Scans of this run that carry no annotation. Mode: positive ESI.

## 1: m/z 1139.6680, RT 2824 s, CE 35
"1010.493","3"; "1081.510","100"; "1082.579","4";
"1111.608","4"; "1121.609","39"

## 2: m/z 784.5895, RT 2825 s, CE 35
"271.950","7"; "387.291","6"; "428.404","5";
"444.830","4"; "446.156","7"; "502.409","48";
"504.536","100"; "520.316","79"; "522.687","21";
"524.345","5"; "602.052","12"; "643.822","4";
"711.802","19"; "766.279","11"

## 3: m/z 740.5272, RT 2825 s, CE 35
"599.406","100"

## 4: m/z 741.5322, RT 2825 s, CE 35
"599.426","25"; "600.412","100"

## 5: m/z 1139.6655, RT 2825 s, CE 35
"1010.600","4"; "1081.592","100"; "1082.505","4";
"1121.568","36"

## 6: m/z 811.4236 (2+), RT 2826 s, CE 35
"666.277","16"; "679.783","10"; "680.511","58";
"722.998","19"; "736.774","100"; "737.512","32";
"788.568","25"; "793.637","13"; "794.596","5";
"1066.495","7"; "1164.478","8"; "1165.491","22";
"1221.572","5"; "1222.625","9"

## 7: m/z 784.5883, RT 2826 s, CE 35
"502.435","83"; "503.426","12"; "504.404","64";
"520.360","48"; "522.443","100"; "559.824","57";
"601.282","13"; "621.747","19"; "629.382","21";
"642.870","32"; "680.505","15"; "748.510","23";
"765.470","21"; "766.910","11"

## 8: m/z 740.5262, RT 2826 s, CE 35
"599.370","100"

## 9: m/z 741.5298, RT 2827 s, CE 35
"599.409","28"; "600.448","100"

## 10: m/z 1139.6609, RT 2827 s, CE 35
"1010.508","4"; "1053.492","3"; "1081.514","100";
"1121.526","38"

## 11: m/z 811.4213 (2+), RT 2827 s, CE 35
"666.644","14"; "680.306","37"; "681.081","8";
"723.310","13"; "728.197","8"; "736.912","100";
"788.498","16"; "793.645","9"; "1065.417","3";
"1066.436","7"; "1164.554","6"; "1165.537","14";
"1166.516","4"; "1222.509","8"

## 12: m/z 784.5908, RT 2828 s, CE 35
"350.060","17"; "485.261","19"; "502.292","50";
"503.460","5"; "504.321","17"; "504.982","6";
"520.390","100"; "522.396","14"; "528.237","4";
"601.458","14"; "643.319","10"; "672.119","20";
"741.442","29"; "756.150","6"

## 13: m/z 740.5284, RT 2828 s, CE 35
"599.369","100"

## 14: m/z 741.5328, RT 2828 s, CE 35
"599.586","21"; "600.396","100"

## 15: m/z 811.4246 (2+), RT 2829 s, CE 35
"666.200","10"; "680.215","38"; "680.980","15";
"722.785","9"; "736.921","100"; "737.866","4";
"788.355","11"; "789.053","7"; "793.631","9";
"802.094","5"; "1066.488","7"; "1164.606","7";
"1165.607","18"; "1222.606","5"

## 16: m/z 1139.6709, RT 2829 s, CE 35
"1010.554","4"; "1081.573","100"; "1082.693","4";
"1121.605","36"

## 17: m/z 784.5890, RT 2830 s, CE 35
"334.777","12"; "465.106","7"; "502.395","100";
"504.494","59"; "520.104","7"; "599.457","10";
"601.495","10"; "643.584","27"; "671.281","6";
"741.466","9"; "748.791","8"; "765.945","18";
"767.488","19"; "769.411","11"

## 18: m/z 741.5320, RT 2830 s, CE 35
"599.522","17"; "600.432","100"

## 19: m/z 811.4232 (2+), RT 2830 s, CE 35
"666.235","13"; "680.245","54"; "680.998","15";
"722.800","13"; "736.764","100"; "737.504","31";
"788.519","24"; "793.373","6"; "794.056","9";
"1066.470","6"; "1164.569","7"; "1165.545","19";
"1166.571","7"; "1222.503","7"

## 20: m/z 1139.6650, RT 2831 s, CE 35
"1010.579","4"; "1081.535","100"; "1082.441","3";
"1121.580","37"

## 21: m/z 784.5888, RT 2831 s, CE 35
"277.211","17"; "308.198","17"; "499.572","17";
"502.440","43"; "504.392","58"; "520.369","100";
"522.333","21"; "601.394","12"; "608.443","5";
"643.452","17"; "671.429","38"; "680.387","3";
"766.504","12"

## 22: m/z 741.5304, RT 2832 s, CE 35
"599.635","29"; "600.461","100"

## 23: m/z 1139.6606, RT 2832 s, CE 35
"1010.551","4"; "1081.533","100"; "1082.660","4";
"1111.550","3"; "1121.536","38"

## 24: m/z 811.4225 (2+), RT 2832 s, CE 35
"666.482","12"; "680.408","55"; "681.415","4";
"723.039","18"; "727.738","5"; "736.930","100";
"737.885","5"; "788.428","21"; "793.615","7";
"1066.420","8"; "1164.631","8"; "1165.562","14";
"1166.537","3"; "1222.561","4"

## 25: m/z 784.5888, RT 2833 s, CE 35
"410.297","8"; "502.458","82"; "504.378","91";
"505.799","25"; "520.154","100"; "520.765","8";
"522.150","35"; "557.184","18"; "559.824","22";
"599.490","28"; "601.641","27"; "643.723","11";
"726.894","21"; "741.367","12"

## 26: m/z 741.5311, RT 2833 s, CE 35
"599.573","13"; "600.526","100"

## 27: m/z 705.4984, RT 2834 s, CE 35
"271.082","5"; "417.012","6"; "487.319","9";
"505.294","24"; "523.247","75"; "541.215","26";
"651.311","5"; "669.254","30"; "687.096","100"

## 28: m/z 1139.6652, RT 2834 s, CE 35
"1010.519","4"; "1053.565","3"; "1081.534","100";
"1121.547","40"

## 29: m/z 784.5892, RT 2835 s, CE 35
"361.303","16"; "502.411","67"; "504.553","100";
"520.350","64"; "522.317","51"; "559.766","18";
"601.569","52"; "643.513","17"; "670.495","15";
"702.401","16"; "736.333","12"; "739.130","40";
"739.993","15"; "764.519","17"

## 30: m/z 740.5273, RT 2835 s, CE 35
"599.351","100"

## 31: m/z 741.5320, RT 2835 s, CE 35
"599.506","28"; "600.423","100"

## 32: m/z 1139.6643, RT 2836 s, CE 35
"1010.621","4"; "1081.505","100"; "1082.593","4";
"1111.607","3"; "1121.562","37"

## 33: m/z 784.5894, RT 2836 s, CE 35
"485.320","8"; "502.466","100"; "504.559","70";
"520.221","59"; "522.319","16"; "554.697","37";
"556.080","11"; "559.695","20"; "601.501","51";
"643.493","32"; "671.709","10"; "703.085","11";
"723.532","12"; "764.595","9"

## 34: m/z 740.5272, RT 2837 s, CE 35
"599.440","100"

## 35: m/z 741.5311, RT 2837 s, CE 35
"599.408","31"; "600.393","100"

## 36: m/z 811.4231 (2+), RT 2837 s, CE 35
"666.273","7"; "680.207","37"; "680.926","16";
"722.891","11"; "728.175","4"; "736.923","100";
"788.414","13"; "789.166","6"; "793.680","9";
"1065.458","5"; "1066.481","6"; "1164.493","7";
"1165.546","14"; "1222.663","7"

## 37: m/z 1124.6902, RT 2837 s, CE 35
"995.689","6"; "1066.537","100"; "1067.553","4";
"1106.556","22"

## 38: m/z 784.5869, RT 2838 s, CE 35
"300.138","17"; "329.370","37"; "428.232","6";
"445.502","13"; "448.165","13"; "502.363","98";
"504.338","45"; "505.330","20"; "520.353","100";
"522.591","30"; "643.485","62"; "722.210","18";
"741.308","15"; "750.739","37"

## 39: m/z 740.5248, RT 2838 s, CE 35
"599.414","100"

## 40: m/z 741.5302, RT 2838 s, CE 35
"599.980","37"; "600.619","100"

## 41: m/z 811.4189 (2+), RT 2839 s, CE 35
"666.207","12"; "680.232","53"; "680.943","15";
"722.752","13"; "736.750","100"; "737.488","27";
"788.383","18"; "789.028","6"; "793.608","9";
"1066.469","10"; "1164.615","9"; "1165.600","21";
"1166.535","5"; "1222.503","9"

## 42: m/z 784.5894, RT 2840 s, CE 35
"221.027","12"; "265.795","9"; "283.300","19";
"497.379","17"; "502.325","67"; "504.464","100";
"520.486","72"; "522.376","93"; "601.461","68";
"643.363","20"; "695.029","18"; "741.322","23";
"765.338","26"; "767.101","25"

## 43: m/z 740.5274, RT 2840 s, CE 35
"599.379","100"

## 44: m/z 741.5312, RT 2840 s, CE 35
"599.624","14"; "600.433","100"

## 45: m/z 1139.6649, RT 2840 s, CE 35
"1010.455","4"; "1081.558","100"; "1111.480","4";
"1121.585","40"

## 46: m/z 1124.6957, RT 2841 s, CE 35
"995.550","8"; "1038.759","5"; "1065.934","17";
"1066.640","100"; "1067.561","4"; "1096.554","4";
"1106.535","28"

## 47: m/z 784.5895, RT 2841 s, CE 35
"283.969","16"; "367.167","15"; "492.195","31";
"502.513","100"; "504.523","34"; "520.289","39";
"522.262","5"; "601.206","11"; "629.530","37";
"643.418","40"; "669.503","16"; "671.980","39";
"697.204","17"; "765.450","7"

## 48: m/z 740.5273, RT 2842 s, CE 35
"599.425","100"

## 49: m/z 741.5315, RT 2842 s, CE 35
"599.541","25"; "600.443","100"

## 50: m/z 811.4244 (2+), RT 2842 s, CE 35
"666.356","14"; "680.394","44"; "723.047","12";
"736.901","100"; "737.885","4"; "788.312","12";
"789.033","5"; "793.672","8"; "1065.397","3";
"1066.450","5"; "1164.625","8"; "1165.533","13";
"1166.494","3"; "1222.520","6"

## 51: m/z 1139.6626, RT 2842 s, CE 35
"1010.519","4"; "1081.524","100"; "1111.573","3";
"1121.572","40"

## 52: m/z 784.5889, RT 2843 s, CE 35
"380.932","9"; "502.437","54"; "504.460","100";
"520.237","71"; "520.939","5"; "586.357","8";
"599.296","11"; "671.246","10"; "686.296","7";
"712.045","11"; "731.793","11"; "749.117","6";
"752.418","7"; "754.632","19"

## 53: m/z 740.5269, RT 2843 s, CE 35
"599.413","100"

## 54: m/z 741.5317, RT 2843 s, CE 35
"599.432","32"; "600.423","100"

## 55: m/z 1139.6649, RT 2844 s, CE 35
"1010.589","4"; "1081.594","100"; "1121.621","39"

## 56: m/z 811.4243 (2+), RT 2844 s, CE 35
"666.294","14"; "680.218","47"; "680.968","15";
"722.843","11"; "728.536","5"; "736.771","100";
"737.465","34"; "788.513","23"; "794.002","8";
"1066.548","9"; "1164.642","10"; "1165.584","17";
"1166.548","5"; "1222.585","9"

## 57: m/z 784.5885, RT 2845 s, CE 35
"479.695","16"; "500.520","12"; "502.408","100";
"504.401","97"; "520.379","95"; "522.706","69";
"573.411","10"; "575.410","67"; "599.293","32";
"601.508","13"; "643.279","11"; "645.259","57";
"666.736","21"

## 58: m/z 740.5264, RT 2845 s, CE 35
"599.374","100"

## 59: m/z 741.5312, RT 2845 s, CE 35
"599.644","24"; "600.469","100"

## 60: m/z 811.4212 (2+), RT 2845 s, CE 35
"666.577","10"; "680.014","16"; "680.692","35";
"722.975","14"; "728.129","7"; "736.918","100";
"738.026","6"; "788.214","11"; "788.913","7";
"793.658","10"; "1066.462","6"; "1164.517","8";
"1165.531","15"; "1222.571","7"

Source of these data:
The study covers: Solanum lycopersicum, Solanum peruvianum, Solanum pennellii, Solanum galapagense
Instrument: LTQ-FT (Thermo Fisher Scientific)
Sample: cultivar: LA1408; organism: Solanum galapagense; tissue: fruit
Dataset: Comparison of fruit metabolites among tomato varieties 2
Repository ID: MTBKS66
